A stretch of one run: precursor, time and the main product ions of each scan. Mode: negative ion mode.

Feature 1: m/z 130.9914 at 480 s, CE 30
strong (>30%): 61.9871

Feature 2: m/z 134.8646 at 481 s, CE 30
strong (>30%): 134.8647
weak (<5%): 91.9216 114.0873

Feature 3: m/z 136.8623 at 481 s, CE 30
strong (>30%): 136.8622
medium (5-30%): 92.9191 93.0336
weak (<5%): 90.9957 109.0514 112.1510

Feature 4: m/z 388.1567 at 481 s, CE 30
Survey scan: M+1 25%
strong (>30%): 164.0350 388.1584
medium (5-30%): 146.9609 165.0388 174.9563
weak (<5%): 151.0277 277.7530 347.6890

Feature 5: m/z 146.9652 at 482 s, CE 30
strong (>30%): 61.9871
weak (<5%): 87.9243 102.9477

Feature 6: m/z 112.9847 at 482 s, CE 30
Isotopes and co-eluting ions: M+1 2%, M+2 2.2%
strong (>30%): 68.9945
weak (<5%): 112.9847

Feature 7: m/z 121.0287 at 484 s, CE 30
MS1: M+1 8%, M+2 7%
strong (>30%): 61.9871 121.0286
medium (5-30%): 92.6288 108.5178

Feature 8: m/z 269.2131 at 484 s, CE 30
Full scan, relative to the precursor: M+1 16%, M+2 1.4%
strong (>30%): 269.2133
weak (<5%): 59.0892 59.9917 66.9822 74.8765 81.0378 110.1379 165.0479 225.2238

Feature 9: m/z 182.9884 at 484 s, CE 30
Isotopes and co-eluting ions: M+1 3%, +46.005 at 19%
strong (>30%): 68.9946 112.9847
weak (<5%): 57.9743

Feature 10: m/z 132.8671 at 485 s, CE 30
strong (>30%): 68.9945 132.8672
medium (5-30%): 112.9848
weak (<5%): 61.9871 63.9915

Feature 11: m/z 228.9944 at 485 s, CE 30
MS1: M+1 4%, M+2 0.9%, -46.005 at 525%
strong (>30%): 68.9946 112.9847
medium (5-30%): 61.9871 132.1547 165.0493 176.7989 182.9541 182.9883 224.7931

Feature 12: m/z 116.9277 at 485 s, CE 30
strong (>30%): 116.9277
medium (5-30%): 66.0085 99.9248
weak (<5%): 56.8925 58.9494 59.0125 73.0281 90.0086 98.8609 100.9243

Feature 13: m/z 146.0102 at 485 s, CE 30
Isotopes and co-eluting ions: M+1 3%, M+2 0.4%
strong (>30%): 61.9871
weak (<5%): 87.9241 101.9508 102.9224 102.9479 118.9653

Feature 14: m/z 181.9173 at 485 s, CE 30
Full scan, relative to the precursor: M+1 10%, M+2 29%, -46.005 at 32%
strong (>30%): 68.9945 112.9847
weak (<5%): 61.9871 153.9214

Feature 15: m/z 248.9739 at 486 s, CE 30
strong (>30%): 51.7582 59.4072 68.1316 80.6676 87.2876 95.9623 165.0461 248.9744

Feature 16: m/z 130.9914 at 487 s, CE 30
strong (>30%): 61.9871

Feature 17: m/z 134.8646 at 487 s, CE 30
strong (>30%): 134.8647
weak (<5%): 100.9064 118.8503

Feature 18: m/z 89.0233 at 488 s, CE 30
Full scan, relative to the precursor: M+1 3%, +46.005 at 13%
strong (>30%): 89.0233
medium (5-30%): 68.5315
weak (<5%): 53.1435 58.4634 61.5043 83.7765 87.0075

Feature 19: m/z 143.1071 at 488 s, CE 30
strong (>30%): 79.9562 143.1069
medium (5-30%): 57.9743 60.0198 74.0302

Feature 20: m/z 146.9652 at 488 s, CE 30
strong (>30%): 61.9871
weak (<5%): 87.9244 102.9481 118.9654

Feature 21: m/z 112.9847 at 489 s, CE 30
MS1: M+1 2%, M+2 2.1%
strong (>30%): 68.9946
weak (<5%): 112.9846

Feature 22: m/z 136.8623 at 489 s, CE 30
strong (>30%): 136.8621
medium (5-30%): 92.9189 93.0335 108.0207
weak (<5%): 59.0318 61.9490 62.9305 80.8915 128.8322

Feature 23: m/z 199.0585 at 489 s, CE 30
strong (>30%): 61.9871
medium (5-30%): 57.9745
weak (<5%): 125.8982 154.9001 164.9975 165.0439

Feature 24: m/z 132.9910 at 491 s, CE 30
strong (>30%): 68.9945 112.9847
weak (<5%): 61.9871 63.9913

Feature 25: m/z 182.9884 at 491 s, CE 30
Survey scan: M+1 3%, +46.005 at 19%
strong (>30%): 68.9946 112.9847
weak (<5%): 57.9743

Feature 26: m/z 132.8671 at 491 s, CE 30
strong (>30%): 68.9946 132.8671
medium (5-30%): 112.9848
weak (<5%): 61.9872 63.9914

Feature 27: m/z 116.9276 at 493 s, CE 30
strong (>30%): 116.9277
medium (5-30%): 66.0085 99.9248
weak (<5%): 73.0282 100.9247 104.9851

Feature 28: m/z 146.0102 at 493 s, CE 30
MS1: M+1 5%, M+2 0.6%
strong (>30%): 61.9872
weak (<5%): 87.9240 101.9510 102.9224

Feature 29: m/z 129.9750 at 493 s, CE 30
strong (>30%): 61.9872

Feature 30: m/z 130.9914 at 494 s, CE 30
strong (>30%): 61.9872

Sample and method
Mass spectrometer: Thermo Q Exactive Orbitrap
Run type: pooled QC
Method: negative mode, reversed phase
Run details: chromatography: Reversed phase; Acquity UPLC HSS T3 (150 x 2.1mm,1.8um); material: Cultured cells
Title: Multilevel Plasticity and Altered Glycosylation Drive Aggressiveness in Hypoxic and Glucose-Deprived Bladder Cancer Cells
